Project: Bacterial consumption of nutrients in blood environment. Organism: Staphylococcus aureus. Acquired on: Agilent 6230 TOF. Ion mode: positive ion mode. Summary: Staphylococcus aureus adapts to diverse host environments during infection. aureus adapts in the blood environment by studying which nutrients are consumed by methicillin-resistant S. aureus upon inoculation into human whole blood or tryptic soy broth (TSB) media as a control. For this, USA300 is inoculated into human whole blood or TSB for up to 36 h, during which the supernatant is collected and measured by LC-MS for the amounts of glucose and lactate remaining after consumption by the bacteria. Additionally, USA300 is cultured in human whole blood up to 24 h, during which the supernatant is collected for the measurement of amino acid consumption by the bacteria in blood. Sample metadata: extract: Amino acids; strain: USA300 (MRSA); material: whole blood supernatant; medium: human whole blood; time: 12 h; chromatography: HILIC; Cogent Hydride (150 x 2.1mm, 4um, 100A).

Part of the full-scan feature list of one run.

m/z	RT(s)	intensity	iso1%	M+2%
680.315	369	1.9e4	31	-
150.022	371	6.9e3	-	-
532.355	372	1.7e4	38	-
116.071	372	1.5e4	-	-
490.292	374	1.6e4	31	-
490.221	374	7.6e3	-	-
678.301	375	2.3e4	32	-
746.290	376	1.1e4	39	-
90.055	376	8.0e3	-	-
413.318	376	7.0e3	-	-
558.291	376	6.7e3	-	-
207.209	378	2.0e4	-	-
790.273	379	2.4e4	35	-
926.245	380	1.1e4	35	-
994.233	380	7.9e3	34	-
1013.654	380	6.6e3	57	-
858.259	381	1.6e4	36	-
534.302	381	1.2e4	-	-
504.341	382	1.4e4	35	-
608.879	382	1.1e4	-	-
619.439	385	7.4e3	-	-
744.853	385	7.0e3	-	-
408.313	386	6.5e3	-	-
516.286	387	1.9e4	-	-
575.416	387	9.4e3	40	-
517.250	387	7.1e3	-	-
541.245	387	6.9e3	-	-
517.305	387	6.6e3	-	-
540.892	388	9.0e3	-	-
305.165	388	8.2e3	-	-
538.395	389	8.9e3	-	-
444.340	389	8.5e3	-	-
517.363	389	6.8e3	-	-
400.315	391	8.7e3	-	-
270.195	391	8.3e3	-	-
406.333	391	6.9e3	-	-
295.155	391	6.4e3	-	-
178.130	392	7.9e3	-	-
532.385	392	7.8e3	74	-
948.812	392	7.5e3	-	-
560.524	392	7.5e3	-	-
385.295	393	1.1e4	-	-
349.188	393	6.8e3	-	-
430.241	394	1.9e4	-	-
355.285	394	1.9e4	-	-
396.242	394	9.1e3	56	-
566.210	394	8.5e3	-	-
165.110	394	6.7e3	-	-
498.223	395	2.5e4	49	-
559.520	395	1.9e4	-	-
532.217	395	1.2e4	48	-
530.361	396	9.1e3	-	-
905.456	396	8.8e3	48	-
679.502	396	7.8e3	-	-
1016.798	396	6.6e3	-	-
837.468	397	3.2e4	44	14
141.088	397	1.1e4	-	-
464.231	397	9.8e3	38	-
341.268	397	7.2e3	-	-
880.825	397	6.6e3	-	-
154.060	399	1.6e4	-	-
174.035	399	1.2e4	-	-
261.136	399	1.2e4	-	-
133.007	399	1.0e4	-	-
457.351	400	8.7e3	-	-
490.291	401	1.6e4	34	-
83.060	402	1.8e4	-	-
217.112	402	1.5e4	-	-
413.324	402	7.6e3	-	-
541.249	402	7.2e3	-	-
204.127	405	8.8e3	-	-
1058.772	406	9.9e3	-	-
1126.759	406	8.7e3	-	-
152.023	407	1.9e4	-	-
490.220	407	6.7e3	-	-
504.344	409	1.6e4	33	-
1194.746	409	7.3e3	-	-
624.852	409	6.5e3	-	-
556.865	410	6.5e3	-	-
922.799	412	1.2e4	-	-
990.786	412	1.1e4	-	-
399.249	414	8.7e3	-	-
322.187	415	6.8e3	-	-
293.176	416	6.6e3	-	-
305.164	417	9.0e3	-	-
458.384	417	8.7e3	-	-
430.245	418	1.5e4	-	-
854.813	418	1.4e4	-	-
446.892	419	2.8e4	-	-
514.879	419	2.4e4	-	-
786.826	419	1.4e4	-	-
532.218	420	8.7e3	47	-
679.493	420	8.2e3	-	-
464.233	420	7.5e3	-	-
322.190	420	6.6e3	-	-
459.315	421	7.8e3	-	-
837.468	422	3.4e4	44	13
378.905	422	3.3e4	-	-
785.458	422	1.1e4	39	26
905.455	422	1.0e4	46	-
506.209	422	7.8e3	41	-
1074.746	422	7.4e3	-	-
582.866	425	2.0e4	-	-
650.853	425	1.7e4	-	-
116.071	427	2.5e4	-	-
399.247	429	8.3e3	-	-
1142.733	430	7.4e3	-	-
718.839	433	1.8e4	-	-
273.168	435	7.0e3	-	-
289.159	437	6.6e3	-	-
129.067	442	9.5e3	-	-
150.079	443	7.0e3	-	-
938.773	446	9.6e3	-	-
1006.760	446	8.0e3	-	-
365.171	449	6.4e3	-	-
870.787	450	9.7e3	-	-
265.176	452	9.4e3	-	-
322.191	455	6.7e3	-	-
310.918	456	3.7e4	-	-
802.800	457	9.7e3	-	-
147.079	459	1.2e4	-	-
734.813	459	1.2e4	-	-
358.986	460	9.7e3	-	-
182.136	461	7.7e3	-	-
666.827	463	1.1e4	-	-
277.113	463	7.8e3	-	-
293.175	463	6.9e3	-	-
541.251	463	6.7e3	-	-
417.046	465	2.2e4	-	-
886.761	465	7.3e3	-	-
147.075	467	1.1e4	-	-
517.253	467	9.8e3	-	-
265.172	468	8.8e3	-	-
530.854	469	1.5e4	-	-
598.840	469	1.3e4	-	-
200.071	469	1.3e4	-	-
217.113	469	1.2e4	-	-
230.154	469	6.7e3	-	-
473.109	472	2.0e4	-	-
415.049	473	3.4e4	-	-
176.015	473	3.2e4	10	-
516.249	473	2.2e4	-	-
160.039	475	6.6e3	-	-
825.219	477	9.3e3	-	-
416.052	477	7.8e3	-	-
182.140	481	1.2e4	-	-
217.120	482	1.3e4	-	-
83.057	483	8.7e3	-	-
818.774	483	7.5e3	-	-
166.087	483	6.8e3	-	-
158.045	483	6.4e3	-	-
181.107	484	1.8e4	-	-
147.079	484	1.2e4	-	-
823.220	484	1.0e4	-	-
177.139	485	8.4e3	-	-
114.033	487	1.4e4	-	-
98.058	488	1.8e4	-	-
232.984	488	7.7e3	-	-
58.067	488	6.9e3	-	-
322.188	488	6.5e3	-	-
204.128	489	1.4e4	-	-
277.111	492	7.2e3	-	-
311.139	494	8.9e3	-	-
265.171	494	8.5e3	-	-
701.412	495	8.1e3	-	-
750.787	496	8.0e3	-	-
322.193	496	7.2e3	-	-
447.146	497	2.1e4	-	-
462.867	497	1.9e4	-	-
294.947	497	1.6e4	-	-
191.056	497	1.2e4	-	-
200.073	497	7.6e3	-	-
682.801	497	7.5e3	-	-
124.072	498	2.3e4	-	-
440.220	498	6.6e3	-	-
116.109	499	1.2e4	-	-
271.188	500	2.5e4	-	-
215.972	500	1.4e4	-	-
111.047	500	1.2e4	-	-
546.828	500	1.0e4	-	-
472.115	500	7.9e3	-	-
77.082	503	1.9e4	-	-
241.025	503	8.7e3	-	-
394.880	504	2.0e4	-	-
329.236	504	1.4e4	-	-
108.952	505	1.3e4	-	-
269.107	505	1.2e4	-	-
576.499	505	1.0e4	41	-
162.083	506	3.5e4	-	-
152.074	506	2.6e4	-	-
123.018	506	1.9e4	-	-
88.080	506	1.4e4	-	-
62.064	506	1.3e4	-	-
84.085	506	1.3e4	-	-
311.135	506	9.7e3	-	-
149.980	506	9.1e3	-	-
391.087	506	8.9e3	-	-
111.043	507	1.2e4	-	-
133.138	507	6.7e3	-	-
444.343	507	6.7e3	-	-
271.186	508	2.4e4	-	-
266.162	508	6.5e3	-	-
614.815	509	8.9e3	-	-
326.893	510	2.2e4	-	-
575.495	511	2.5e4	-	-
166.096	511	6.5e3	-	-
190.918	512	2.9e4	-	-
215.969	512	1.4e4	-	-
124.927	512	1.2e4	-	-
497.261	512	1.1e4	-	-
261.139	512	9.2e3	-	-
293.171	512	7.2e3	-	-
360.984	512	6.8e3	-	-
457.350	513	7.1e3	-	-
127.075	514	6.6e3	-	-
169.087	515	1.2e4	-	-
87.059	515	1.0e4	-	-
217.110	516	1.3e4	-	-
116.113	516	1.2e4	-	-
125.061	516	9.8e3	-	-
405.114	517	1.7e4	-	-
429.314	517	1.2e4	-	-
881.356	519	7.5e3	60	-
215.130	520	8.2e3	-	-
490.226	520	7.7e3	-	-
176.107	524	1.1e4	-	-
295.214	524	8.1e3	-	-
169.092	525	1.0e4	-	-
124.078	526	2.4e4	-	-
369.246	527	6.6e3	-	-
124.082	528	2.5e4	-	-
164.095	528	2.4e4	-	-
177.141	529	1.6e4	-	-
293.171	529	6.6e3	-	-
62.062	530	2.7e4	-	-
177.138	530	1.7e4	-	-
881.365	530	7.6e3	-	-
165.104	530	6.5e3	-	-
197.120	531	2.4e4	-	-
147.075	531	1.4e4	-	-
147.104	531	9.8e3	-	-
176.144	531	6.5e3	-	-
409.194	532	6.9e3	-	-
509.828	532	6.4e3	70	-
476.332	533	1.3e4	-	-
120.106	533	1.0e4	-	-
767.158	533	9.6e3	40	94
167.097	533	8.3e3	-	-
265.173	533	7.8e3	-	-
551.313	534	1.3e4	65	-
355.290	534	1.1e4	-	-
261.140	534	9.3e3	-	-
72.085	534	9.1e3	-	-
82.995	534	8.6e3	-	-
99.093	534	8.4e3	-	-
559.294	535	1.6e4	60	-
509.326	535	1.2e4	-	-
593.297	535	9.0e3	-	-
228.153	535	8.2e3	-	-
373.254	535	7.0e3	-	-
517.315	536	3.6e4	54	-
464.342	536	1.2e4	-	-
269.108	536	1.1e4	-	-
585.290	536	1.1e4	-	-
409.197	537	7.8e3	-	-
228.157	537	7.5e3	-	-
464.851	537	7.3e3	-	-
484.821	538	1.8e4	-	-
116.118	538	1.3e4	-	-
485.285	538	1.1e4	-	-
460.313	538	6.6e3	-	-
273.174	538	6.5e3	-	-
478.841	539	1.2e4	-	-
269.110	539	1.1e4	-	-
630.789	539	7.1e3	-	-
471.111	540	3.0e4	-	-
322.192	540	7.6e3	-	-
429.303	541	9.3e3	-	-
258.906	542	3.5e4	-	-
202.187	542	1.7e4	-	-
192.918	542	9.0e3	-	-
410.856	543	1.5e4	-	-
494.818	543	1.3e4	-	-
230.170	543	9.9e3	-	-
562.804	543	9.2e3	-	-
417.041	544	2.0e4	-	-
494.809	544	1.3e4	-	-
338.341	544	1.1e4	-	-
78.087	544	1.0e4	-	-
120.101	544	9.0e3	-	-
578.777	544	8.7e3	-	-
108.038	544	8.2e3	-	-
191.047	544	8.2e3	-	-
365.166	544	8.2e3	-	-
182.134	544	8.1e3	-	-
112.996	544	8.1e3	-	-
635.418	544	7.6e3	-	-
357.240	544	7.4e3	-	-
391.079	544	7.2e3	-	-
646.762	544	7.2e3	-	-
484.261	545	3.4e4	-	-
547.368	545	1.2e4	45	-
489.321	545	8.4e3	-	-
231.112	545	7.5e3	-	-
636.426	545	7.4e3	-	-
342.870	546	2.0e4	-	-
482.283	546	8.0e3	-	-
397.230	546	7.8e3	-	-
294.206	547	2.3e4	-	-
342.860	547	2.0e4	-	-
87.051	547	1.4e4	-	-
405.107	547	1.4e4	-	-
401.123	547	1.4e4	-	-
447.139	547	1.4e4	-	-
127.011	547	1.2e4	-	-
591.387	547	9.5e3	-	-
112.891	547	9.4e3	-	-
89.058	547	8.6e3	-	-
146.977	547	8.3e3	-	-
680.480	548	9.9e3	-	-
267.118	548	8.2e3	-	-
273.170	548	6.5e3	-	-
401.131	549	1.5e4	-	-
202.191	549	9.9e3	-	-
139.032	550	3.5e4	-	-
415.042	550	3.1e4	-	-
473.103	550	1.9e4	-	-
241.153	550	1.9e4	-	-
358.834	550	1.8e4	-	-
422.303	550	1.4e4	-	-
394.352	550	1.3e4	-	-
150.124	550	1.3e4	-	-
277.106	550	1.3e4	-	-
311.126	550	9.8e3	-	-
445.294	550	9.0e3	-	-
276.871	550	8.5e3	-	-
124.012	550	8.2e3	-	-
662.736	550	7.4e3	-	-
453.211	550	7.1e3	-	-
142.109	550	6.7e3	-	-
277.115	551	1.3e4	-	-
401.277	551	1.0e4	-	-
321.144	551	8.2e3	-	-
526.779	551	7.3e3	-	-
459.318	552	2.0e4	-	-
208.893	552	9.0e3	-	-
206.895	555	3.6e4	-	-
510.791	555	1.3e4	-	-
274.883	556	3.7e4	-	-
484.315	556	3.6e4	33	-
241.164	556	2.2e4	-	-
503.342	556	1.4e4	-	-
575.271	556	1.0e4	52	-
464.343	556	9.0e3	-	-
276.882	556	8.9e3	-	-
445.303	556	8.6e3	-	-
517.307	557	1.3e4	35	-
601.270	557	9.5e3	-	-
472.332	558	1.9e4	48	-
567.286	558	1.9e4	65	-
358.844	558	1.7e4	-	-
526.787	558	9.2e3	-	-
458.384	558	7.3e3	-	-
182.066	558	7.0e3	-	-
394.258	558	7.0e3	-	-
233.087	559	1.7e4	-	-
442.805	559	1.2e4	-	-
163.959	559	1.1e4	-	-
591.393	559	1.0e4	-	-
230.176	559	6.9e3	-	-
131.113	560	3.2e4	-	-
290.847	560	1.9e4	-	-
342.860	560	1.8e4	-	-
426.822	560	1.5e4	-	-
410.848	560	1.2e4	-	-
163.948	560	1.1e4	-	-
112.995	560	1.0e4	-	-
397.241	560	7.3e3	-	-
149.972	560	7.3e3	-	-
609.264	560	7.1e3	-	-
142.110	560	6.7e3	-	-
374.809	560	6.7e3	-	-
290.857	561	1.9e4	-	-
127.020	561	1.3e4	-	-
490.230	561	7.0e3	-	-
365.173	562	9.1e3	-	-
100.012	562	7.6e3	-	-
374.819	562	6.5e3	-	-
274.872	563	3.5e4	-	-
123.010	563	3.5e4	-	-
241.153	563	2.2e4	-	-
459.309	563	2.0e4	-	-
473.103	563	1.9e4	-	-
503.335	563	1.4e4	-	-
445.294	563	8.6e3	-	-
489.315	563	7.6e3	-	-
594.745	563	7.5e3	-	-
123.018	564	3.5e4	-	-
131.122	565	3.1e4	-	-
194.116	566	2.4e4	-	-
